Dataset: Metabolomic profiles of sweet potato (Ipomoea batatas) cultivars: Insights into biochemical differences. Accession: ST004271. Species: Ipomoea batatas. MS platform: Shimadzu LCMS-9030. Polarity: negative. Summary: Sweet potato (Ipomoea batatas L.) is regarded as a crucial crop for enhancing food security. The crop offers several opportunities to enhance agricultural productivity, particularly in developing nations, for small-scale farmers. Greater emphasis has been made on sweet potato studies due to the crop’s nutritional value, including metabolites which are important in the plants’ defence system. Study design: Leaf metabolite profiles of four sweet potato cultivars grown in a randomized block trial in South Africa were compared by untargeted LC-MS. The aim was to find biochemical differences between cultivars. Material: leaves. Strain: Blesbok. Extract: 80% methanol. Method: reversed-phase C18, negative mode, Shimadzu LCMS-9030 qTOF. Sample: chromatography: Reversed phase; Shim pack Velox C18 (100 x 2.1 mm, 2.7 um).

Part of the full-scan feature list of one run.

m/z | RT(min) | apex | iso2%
406.861 | 11.78 | 9.0e2 | -
352.854 | 11.78 | 1.0e3 | -
337.862 | 11.78 | 8.9e2 | -
340.836 | 11.79 | 2.4e3 | -
498.784 | 11.79 | 1.3e3 | -
191.931 | 11.79 | 8.6e2 | -
318.799 | 11.79 | 8.5e2 | -
456.756 | 11.79 | 1.1e3 | -
134.865 | 11.80 | 1.4e3 | -
424.784 | 11.80 | 2.7e3 | -
307.857 | 11.80 | 2.4e3 | -
414.755 | 11.80 | 1.3e3 | -
262.858 | 11.81 | 2.2e3 | -
395.782 | 11.81 | 1.0e3 | -
404.847 | 11.81 | 9.4e2 | -
554.720 | 11.82 | 2.2e3 | -
334.864 | 11.82 | 1.0e3 | -
298.835 | 11.82 | 2.6e3 | -
410.804 | 11.82 | 2.2e3 | -
408.791 | 11.82 | 9.1e2 | -
552.724 | 11.82 | 7.8e2 | -
386.842 | 11.83 | 2.5e3 | -
492.772 | 11.83 | 1.6e3 | -
338.859 | 11.84 | 1.1e3 | -
196.888 | 11.84 | 1.9e3 | -
338.872 | 11.84 | 1.2e3 | -
422.790 | 11.84 | 8.2e2 | -
453.787 | 11.84 | 8.4e2 | -
376.851 | 11.85 | 1.1e3 | -
338.868 | 11.85 | 1.8e3 | -
300.833 | 11.86 | 1.2e3 | -
178.978 | 11.87 | 8.0e2 | -
309.865 | 11.88 | 1.1e3 | -
264.874 | 11.89 | 1.5e3 | -
338.862 | 11.90 | 1.5e3 | -
188.933 | 11.91 | 8.3e2 | -
312.853 | 11.98 | 8.4e2 | -
342.822 | 12.04 | 8.3e2 | -
375.844 | 12.10 | 8.8e2 | -
196.887 | 12.12 | 9.2e2 | -
196.889 | 12.14 | 9.1e2 | -
298.807 | 12.15 | 7.9e2 | -
196.887 | 12.21 | 8.2e2 | -
196.888 | 12.28 | 8.6e2 | -
239.903 | 12.34 | 1.2e3 | -
235.926 | 12.68 | 8.2e2 | -
235.926 | 12.88 | 9.0e2 | -
